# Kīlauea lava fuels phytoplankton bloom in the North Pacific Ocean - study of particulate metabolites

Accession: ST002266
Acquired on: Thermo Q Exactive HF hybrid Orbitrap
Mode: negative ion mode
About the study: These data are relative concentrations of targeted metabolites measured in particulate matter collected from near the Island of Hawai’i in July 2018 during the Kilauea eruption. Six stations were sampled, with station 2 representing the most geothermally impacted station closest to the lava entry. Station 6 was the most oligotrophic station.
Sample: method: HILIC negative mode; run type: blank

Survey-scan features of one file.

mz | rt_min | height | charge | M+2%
61.003 | 20.56 | 2.4e5 | - | -
133.984 | 20.56 | 1.1e5 | - | -
299.858 | 20.56 | 8.9e4 | - | -
60.974 | 20.58 | 1.2e5 | - | -
287.879 | 20.58 | 7.0e4 | - | -
383.827 | 20.58 | 6.9e4 | - | -
61.009 | 20.59 | 1.2e5 | - | -
172.976 | 20.59 | 1.0e5 | - | -
85.028 | 20.59 | 7.2e4 | - | -
60.957 | 20.61 | 2.0e5 | - | -
192.934 | 20.61 | 1.1e5 | - | -
237.905 | 20.62 | 9.7e4 | - | -
361.839 | 20.64 | 1.0e5 | - | -
180.957 | 20.64 | 9.5e4 | - | -
341.843 | 20.64 | 6.6e4 | - | -
94.963 | 20.67 | 1.3e5 | - | -
186.933 | 20.67 | 9.3e4 | - | -
174.941 | 20.69 | 1.3e5 | - | -
107.933 | 20.70 | 1.7e5 | - | -
240.871 | 20.70 | 8.7e4 | - | -
127.896 | 20.70 | 7.9e4 | - | -
175.062 | 20.72 | 3.2e5 | - | -
171.067 | 20.72 | 3.2e5 | - | -
150.067 | 20.72 | 3.1e5 | - | -
111.019 | 20.72 | 2.8e5 | - | -
121.040 | 20.72 | 2.7e5 | - | -
130.040 | 20.72 | 2.7e5 | - | -
93.008 | 20.72 | 2.7e5 | - | -
90.009 | 20.72 | 2.5e5 | - | -
124.051 | 20.72 | 2.5e5 | - | -
125.035 | 20.72 | 2.5e5 | - | -
186.078 | 20.72 | 2.5e5 | - | -
133.051 | 20.72 | 2.5e5 | - | -
98.024 | 20.72 | 2.3e5 | - | -
97.040 | 20.72 | 2.1e5 | - | -
223.931 | 20.72 | 6.1e4 | - | -
208.950 | 20.73 | 1.2e5 | - | -
353.851 | 20.73 | 1.1e5 | - | -
60.975 | 20.73 | 9.6e4 | - | -
306.900 | 20.73 | 9.5e4 | - | -
320.865 | 20.73 | 9.3e4 | - | -
194.868 | 20.73 | 8.6e4 | - | -
224.927 | 20.73 | 8.1e4 | - | -
64.000 | 20.73 | 8.1e4 | - | -
253.903 | 20.75 | 1.7e5 | - | -
324.855 | 20.75 | 1.3e5 | - | -
245.893 | 20.75 | 8.4e4 | - | -
214.080 | 20.77 | 2.8e5 | - | -
303.877 | 20.77 | 1.6e5 | - | -
304.876 | 20.77 | 7.1e4 | - | -
224.878 | 20.77 | 6.6e4 | - | -
211.918 | 20.78 | 8.7e4 | - | -
227.759 | 20.80 | 1.5e5 | - | -
220.917 | 20.80 | 1.0e5 | - | -
341.843 | 20.81 | 9.4e4 | - | -
172.976 | 20.81 | 7.3e4 | - | -
125.899 | 20.83 | 2.0e5 | - | -
196.866 | 20.83 | 7.7e4 | - | -
102.988 | 20.85 | 1.8e5 | - | -
143.915 | 20.85 | 9.4e4 | - | -
214.081 | 20.86 | 2.5e5 | - | -
157.015 | 20.86 | 2.3e5 | - | -
228.905 | 20.86 | 1.1e5 | - | -
186.933 | 20.86 | 1.1e5 | - | -
87.008 | 20.86 | 8.0e4 | - | -
224.878 | 20.88 | 6.4e4 | - | -
121.051 | 20.89 | 1.2e5 | - | -
348.870 | 20.89 | 1.1e5 | - | -
300.868 | 20.89 | 1.0e5 | - | -
286.889 | 20.89 | 9.0e4 | - | -
238.870 | 20.89 | 7.4e4 | - | -
229.887 | 20.91 | 9.8e4 | - | -
244.904 | 20.91 | 8.6e4 | - | -
165.019 | 20.91 | 7.5e4 | - | -
346.872 | 20.92 | 1.8e5 | - | -
176.956 | 20.92 | 1.5e5 | - | -
315.884 | 20.92 | 1.0e5 | - | -
118.040 | 20.92 | 8.3e4 | - | -
123.055 | 20.92 | 6.1e4 | - | -
288.902 | 20.94 | 1.3e5 | - | -
224.927 | 20.94 | 1.0e5 | - | -
330.859 | 20.94 | 9.8e4 | - | -
208.950 | 20.96 | 1.1e5 | - | -
212.872 | 20.96 | 6.3e4 | - | -
61.027 | 20.97 | 1.9e5 | - | -
342.853 | 20.97 | 1.1e5 | - | -
149.008 | 20.99 | 6.6e4 | - | -
328.906 | 21.00 | 6.7e4 | - | -
100.985 | 21.00 | 6.1e4 | - | -
192.934 | 21.02 | 8.6e4 | - | -
129.055 | 21.02 | 8.5e4 | - | -
270.891 | 21.02 | 8.0e4 | - | -
65.013 | 21.03 | 1.6e5 | - | -
148.051 | 21.03 | 1.5e5 | - | -
324.855 | 21.03 | 1.4e5 | - | -
60.958 | 21.03 | 1.4e5 | - | -
81.045 | 21.03 | 1.2e5 | - | -
82.040 | 21.03 | 1.1e5 | - | -
143.915 | 21.03 | 8.0e4 | - | -
61.027 | 21.05 | 2.2e5 | - | -
249.884 | 21.05 | 1.4e5 | - | -
320.865 | 21.05 | 8.4e4 | - | -
306.901 | 21.05 | 8.0e4 | - | -
131.035 | 21.07 | 1.1e5 | - | -
207.953 | 21.07 | 1.1e5 | - | -
157.051 | 21.07 | 8.3e4 | - | -
283.630 | 21.07 | 7.5e4 | - | -
171.139 | 21.08 | 1.2e5 | - | -
294.878 | 21.10 | 1.3e5 | - | -
211.918 | 21.10 | 1.2e5 | - | -
250.925 | 21.10 | 1.1e5 | - | -
224.878 | 21.10 | 7.6e4 | - | -
244.904 | 21.10 | 7.0e4 | - | -
256.891 | 21.11 | 2.7e5 | - | -
300.868 | 21.11 | 7.8e4 | - | -
60.947 | 21.13 | 2.3e5 | - | -
280.906 | 21.13 | 2.0e5 | - | -
169.123 | 21.13 | 5.0e4 | - | -
60.957 | 21.15 | 2.3e5 | - | -
60.967 | 21.16 | 2.4e5 | - | -
311.865 | 21.16 | 8.1e4 | - | -
345.861 | 21.18 | 1.0e5 | - | -
95.979 | 21.18 | 9.5e4 | - | -
322.862 | 21.18 | 7.9e4 | - | -
240.913 | 21.18 | 7.5e4 | - | -
117.018 | 21.18 | 7.0e4 | - | -
261.892 | 21.19 | 1.6e5 | - | -
346.872 | 21.19 | 9.4e4 | - | -
348.859 | 21.19 | 6.5e4 | - | -
227.762 | 21.21 | 1.3e5 | - | -
157.051 | 21.21 | 1.1e5 | - | -
95.024 | 21.21 | 9.3e4 | - | -
256.237 | 21.21 | 8.7e4 | - | -
85.028 | 21.22 | 7.2e4 | - | -
172.976 | 21.24 | 1.0e5 | - | -
244.904 | 21.24 | 9.1e4 | - | -
187.930 | 21.24 | 6.7e4 | - | -
214.933 | 21.26 | 1.8e5 | - | -
60.978 | 21.26 | 1.1e5 | - | -
147.067 | 21.26 | 6.0e4 | - | -
61.010 | 21.27 | 1.3e5 | - | -
240.871 | 21.27 | 1.2e5 | - | -
250.895 | 21.27 | 9.3e4 | - | -
121.040 | 21.27 | 6.4e4 | - | -
68.013 | 21.29 | 2.9e5 | - | -
132.056 | 21.29 | 2.5e5 | - | -
91.029 | 21.29 | 2.4e5 | - | -
148.051 | 21.29 | 2.1e5 | - | -
136.051 | 21.29 | 1.9e5 | - | -
65.013 | 21.29 | 1.7e5 | - | -
82.029 | 21.29 | 1.7e5 | - | -
163.062 | 21.29 | 1.7e5 | - | -
105.045 | 21.29 | 1.5e5 | - | -
150.067 | 21.29 | 1.3e5 | - | -
111.019 | 21.29 | 1.0e5 | - | -
61.006 | 21.29 | 9.9e4 | - | -
229.888 | 21.30 | 1.0e5 | - | -
175.062 | 21.32 | 8.1e4 | - | -
123.056 | 21.32 | 8.0e4 | - | -
249.884 | 21.34 | 1.1e5 | - | -
180.958 | 21.34 | 8.5e4 | - | -
234.948 | 21.34 | 6.9e4 | - | -
118.040 | 21.35 | 1.3e5 | - | -
133.984 | 21.35 | 1.0e5 | - | -
344.851 | 21.35 | 9.6e4 | - | -
234.872 | 21.35 | 7.1e4 | - | -
60.967 | 21.37 | 2.4e5 | - | -
174.941 | 21.37 | 1.6e5 | - | -
190.975 | 21.38 | 1.0e5 | - | -
224.878 | 21.40 | 1.4e5 | - | -
222.915 | 21.41 | 1.3e5 | - | -
294.878 | 21.41 | 1.1e5 | - | -
224.927 | 21.41 | 8.9e4 | - | -
186.933 | 21.43 | 1.9e5 | - | -
139.937 | 21.43 | 1.3e5 | - | -
117.928 | 21.43 | 1.2e5 | - | -
61.009 | 21.43 | 9.9e4 | - | -
237.125 | 21.43 | 7.6e4 | - | -
228.070 | 21.43 | 6.6e4 | - | -
60.974 | 21.45 | 1.1e5 | - | -
199.170 | 21.45 | 7.1e4 | - | -
200.912 | 21.46 | 1.3e5 | - | -
